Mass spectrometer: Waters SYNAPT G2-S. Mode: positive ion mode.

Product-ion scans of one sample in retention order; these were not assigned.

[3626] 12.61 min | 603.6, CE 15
- '603.6': 999
- '264.3': 287
- '575.1': 198
- '81.1': 151
- '95.1': 98
- '123.8': 90
- '282.3': 74
- '135.1': 65
- '603.4': 59
- '124.2': 58
- '265.3': 55
- '603.6': 55
- '293.2': 45
- '603.5': 45
- '252.3': 43
- '495.3': 41
- '111.1': 39
- '225.0': 39
- '556.6': 39
- '91.1': 36
- '189.1': 36
- '247.3': 34
- '123.1': 34
- '389.4': 32
- '96.1': 30
- '131.4': 30
- '243.2': 30
- '174.9': 30
- '373.8': 30
- '482.7': 30
- '362.6': 29
- '97.1': 27
- '278.3': 27
- '265.3': 27
- '93.1': 27
- '391.3': 27

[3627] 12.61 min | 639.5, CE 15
- '639.5': 999
- '600.5': 102
- '227.2': 52
- '486.2': 30
- '311.3': 27
- '93.1': 21
- '311.3': 21
- '339.3': 21
- '503.3': 20
- '178.2': 17
- '359.3': 16
- '340.3': 16
- '239.0': 16
- '419.2': 16
- '391.9': 15
- '590.4': 15
- '117.1': 14
- '133.1': 14
- '271.9': 14
- '359.3': 13
- '311.2': 13
- '595.8': 13
- '639.6': 13
- '341.3': 13
- '385.3': 13
- '496.1': 13
- '441.5': 12
- '267.3': 12
- '211.2': 12
- '563.3': 11
- '369.4': 11
- '398.3': 11
- '342.3': 11
- '563.0': 11
- '247.3': 10
- '268.2': 9

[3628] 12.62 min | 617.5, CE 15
- '617.5': 999
- '264.3': 457
- '575.1': 122
- '265.3': 111
- '252.3': 99
- '282.3': 76
- '250.3': 46
- '159.1': 41
- '599.5': 39
- '145.1': 38
- '95.1': 37
- '81.1': 37
- '600.5': 36
- '93.1': 35
- '251.1': 33
- '119.1': 29
- '617.6': 28
- '213.2': 23
- '289.3': 23
- '476.5': 22
- '261.2': 22
- '525.5': 21
- '287.3': 20
- '105.1': 19
- '238.3': 18
- '67.1': 18
- '599.5': 18
- '243.2': 17
- '82.1': 17
- '323.4': 17
- '354.4': 17
- '123.1': 16
- '135.1': 15
- '179.1': 15
- '339.3': 15
- '153.1': 15

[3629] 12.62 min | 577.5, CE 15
- '577.5': 999
- '187.0': 25
- '111.1': 24
- '69.1': 22
- '237.9': 22
- '95.1': 22
- '109.1': 21
- '577.2': 20
- '135.1': 20
- '491.2': 20
- '181.2': 18
- '281.1': 17
- '577.5': 16
- '375.3': 16
- '391.4': 15
- '525.2': 15
- '247.2': 15
- '247.3': 15
- '265.3': 14
- '577.4': 14
- '163.2': 14
- '125.9': 14
- '282.1': 14
- '577.2': 13
- '387.0': 13
- '388.5': 12
- '490.4': 12
- '165.2': 12
- '213.2': 12
- '259.1': 12
- '170.1': 11
- '456.8': 11
- '187.1': 11
- '168.1': 10
- '326.9': 10
- '126.1': 10

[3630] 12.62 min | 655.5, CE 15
- '655.5': 999
- '227.2': 569
- '655.5': 263
- '644.5': 101
- '620.6': 94
- '170.1': 92
- '121.1': 79
- '309.5': 77
- '110.5': 74
- '297.2': 74
- '115.1': 68
- '437.2': 66
- '273.9': 65
- '598.7': 63
- '637.5': 63
- '109.1': 62
- '587.2': 59
- '95.1': 54
- '187.1': 53
- '615.2': 50
- '623.5': 50
- '189.1': 48
- '148.3': 47
- '203.1': 47
- '285.2': 45
- '613.5': 45
- '515.4': 42
- '397.1': 41
- '465.9': 41
- '647.3': 41
- '655.5': 39
- '197.1': 36
- '249.2': 36
- '284.3': 36
- '477.4': 36
- '623.7': 36

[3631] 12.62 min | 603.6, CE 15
- '603.6': 999
- '575.1': 116
- '135.1': 88
- '81.1': 78
- '264.3': 71
- '265.3': 55
- '163.2': 45
- '337.3': 41
- '389.3': 41
- '79.1': 37
- '109.1': 37
- '149.1': 37
- '94.5': 36
- '67.1': 36
- '121.1': 35
- '110.1': 35
- '603.5': 32
- '264.3': 32
- '449.8': 29
- '134.1': 28
- '294.1': 28
- '282.3': 27
- '315.2': 26
- '93.1': 25
- '265.3': 25
- '600.4': 24
- '384.7': 22
- '603.5': 22
- '141.1': 21
- '306.3': 21
- '295.2': 20
- '311.1': 20
- '491.7': 19
- '123.1': 18
- '139.0': 18
- '192.5': 18

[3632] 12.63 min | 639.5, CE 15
- '639.5': 999
- '600.5': 79
- '339.3': 37
- '560.5': 27
- '175.2': 24
- '283.3': 21
- '636.6': 20
- '337.3': 19
- '368.4': 19
- '600.5': 19
- '499.5': 19
- '385.4': 19
- '453.4': 19
- '639.5': 18
- '227.2': 17
- '577.5': 16
- '399.2': 16
- '359.3': 14
- '227.2': 14
- '376.1': 13
- '311.3': 13
- '502.4': 13
- '296.2': 12
- '473.6': 12
- '625.5': 12
- '404.3': 11
- '556.1': 11
- '535.4': 11
- '639.6': 11
- '397.3': 10
- '340.3': 10
- '313.3': 10
- '220.9': 10
- '307.2': 10
- '385.3': 10
- '481.2': 10

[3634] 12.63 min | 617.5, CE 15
- '617.5': 999
- '264.3': 409
- '575.1': 96
- '265.3': 93
- '252.3': 57
- '599.5': 56
- '250.3': 51
- '135.1': 36
- '525.5': 35
- '339.3': 29
- '261.3': 29
- '173.1': 27
- '107.1': 24
- '93.1': 23
- '282.3': 23
- '600.6': 22
- '261.2': 22
- '401.0': 22
- '123.1': 22
- '576.1': 20
- '250.3': 20
- '526.5': 20
- '339.3': 19
- '251.1': 19
- '294.7': 19
- '95.1': 19
- '300.3': 19
- '543.5': 18
- '81.1': 17
- '194.8': 17
- '262.3': 16
- '368.3': 16
- '75.8': 16
- '133.1': 16
- '544.5': 16
- '83.3': 15

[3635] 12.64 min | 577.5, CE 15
- '577.5': 999
- '176.3': 54
- '247.3': 33
- '135.1': 30
- '121.1': 24
- '350.0': 23
- '313.3': 21
- '103.5': 20
- '248.3': 20
- '577.6': 18
- '325.2': 17
- '558.9': 17
- '563.1': 16
- '265.6': 16
- '95.1': 16
- '235.2': 15
- '406.6': 15
- '366.1': 14
- '69.1': 14
- '207.1': 13
- '577.3': 13
- '577.4': 13
- '577.5': 13
- '96.1': 13
- '97.2': 13
- '285.9': 13
- '64.5': 13
- '577.4': 13
- '241.2': 12
- '269.1': 12
- '356.1': 12
- '435.0': 12
- '72.0': 12
- '283.1': 12
- '490.4': 12
- '223.1': 12

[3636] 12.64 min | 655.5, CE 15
- '655.5': 999
- '227.2': 307
- '648.6': 81
- '228.2': 66
- '453.8': 61
- '626.6': 57
- '417.2': 55
- '513.0': 55
- '227.6': 53
- '217.2': 49
- '81.1': 47
- '606.2': 45
- '311.4': 44
- '332.8': 44
- '424.4': 44
- '643.3': 44
- '282.3': 40
- '192.1': 39
- '210.9': 39
- '258.7': 39
- '289.3': 39
- '338.8': 38
- '420.5': 37
- '283.3': 36
- '311.2': 36
- '537.5': 36
- '231.0': 33
- '259.1': 33
- '147.7': 32
- '250.5': 32
- '480.4': 32
- '623.2': 32
- '152.2': 30
- '169.1': 30
- '199.1': 30
- '276.2': 30

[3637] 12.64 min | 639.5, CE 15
- '639.5': 999
- '339.3': 30
- '337.3': 26
- '600.5': 25
- '342.3': 22
- '639.3': 22
- '311.3': 19
- '227.2': 17
- '445.0': 16
- '167.0': 14
- '472.1': 14
- '476.8': 14
- '95.1': 13
- '503.9': 13
- '261.1': 13
- '215.2': 12
- '563.4': 12
- '351.4': 12
- '126.3': 11
- '266.3': 11
- '411.3': 11
- '129.1': 11
- '407.3': 11
- '529.6': 11
- '639.5': 11
- '414.9': 10
- '289.8': 10
- '333.2': 10
- '285.2': 9
- '488.9': 9
- '605.6': 9
- '105.1': 9
- '164.1': 9
- '252.2': 9
- '391.8': 9
- '437.4': 9

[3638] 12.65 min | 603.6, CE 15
- '603.6': 999
- '264.3': 173
- '575.1': 84
- '302.6': 68
- '149.1': 55
- '81.1': 53
- '95.1': 52
- '135.1': 51
- '105.1': 40
- '121.1': 38
- '266.3': 38
- '191.2': 36
- '293.2': 36
- '265.3': 34
- '549.1': 32
- '561.5': 32
- '282.3': 31
- '365.2': 30
- '575.1': 30
- '109.1': 28
- '253.2': 27
- '151.2': 26
- '252.3': 25
- '132.4': 24
- '449.3': 24
- '442.2': 24
- '603.7': 23
- '78.0': 23
- '113.1': 22
- '229.2': 22
- '454.2': 22
- '107.1': 20
- '603.5': 20
- '152.1': 20
- '343.3': 20
- '218.1': 19
